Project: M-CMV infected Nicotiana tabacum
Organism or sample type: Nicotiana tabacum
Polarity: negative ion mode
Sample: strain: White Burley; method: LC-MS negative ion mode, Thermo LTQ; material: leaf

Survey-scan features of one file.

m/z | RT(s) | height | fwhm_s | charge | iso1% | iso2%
631.4 | 338 | 2.4e3 | 6 | - | - | -
182.2 | 338 | 2.1e3 | 9 | - | - | -
881.5 | 338 | 1.5e3 | 3 | - | - | -
397.5 | 339 | 7.8e3 | 2 | - | - | -
859.5 | 339 | 7.2e3 | 4 | - | - | -
693.4 | 339 | 7.1e3 | 2 | 1 | 65 | -
263.4 | 339 | 6.2e3 | 3 | 1 | 29 | -
845.8 | 339 | 6.1e3 | 6 | - | - | -
439.4 | 339 | 5.9e3 | 2 | - | - | -
370.9 | 339 | 5.8e3 | 2 | - | - | -
415.0 | 339 | 5.5e3 | 3 | - | - | -
864.7 | 339 | 4.9e3 | 7 | - | - | -
666.6 | 339 | 4.3e3 | 3 | - | - | -
851.7 | 339 | 4.2e3 | 5 | - | - | -
465.6 | 339 | 4.1e3 | 2 | - | - | -
505.4 | 339 | 4.1e3 | 6 | - | - | -
844.7 | 339 | 4.1e3 | 8 | - | - | -
758.6 | 339 | 3.9e3 | 5 | - | - | -
482.6 | 339 | 3.9e3 | 6 | - | - | -
732.7 | 339 | 3.5e3 | 13 | - | - | -
902.0 | 339 | 3.5e3 | 2 | - | - | -
382.3 | 339 | 3.4e3 | 3 | - | - | -
676.0 | 339 | 3.4e3 | 3 | - | - | -
340.5 | 339 | 3.4e3 | 4 | - | - | -
871.7 | 339 | 3.3e3 | 8 | - | - | -
223.2 | 339 | 2.5e3 | 19 | - | - | -
141.0 | 339 | 2.4e3 | 9 | - | - | -
139.1 | 339 | 1.5e3 | 4 | - | - | -
662.8 | 339 | 8.9e3 | 11 | - | - | -
563.6 | 339 | 8.4e3 | 2 | - | - | -
360.6 | 339 | 7.2e3 | 3 | 1 | 32 | -
706.9 | 339 | 6.6e3 | 2 | - | - | -
740.7 | 339 | 6.4e3 | 4 | - | - | -
877.7 | 339 | 5.5e3 | 4 | - | - | -
940.8 | 339 | 5.2e3 | 4 | - | - | -
109.0 | 339 | 5.0e3 | 22 | - | - | -
389.1 | 339 | 4.7e3 | 4 | - | - | -
639.4 | 339 | 4.4e3 | 3 | - | - | -
733.6 | 339 | 4.2e3 | 6 | - | - | -
481.6 | 339 | 3.7e3 | 8 | - | - | -
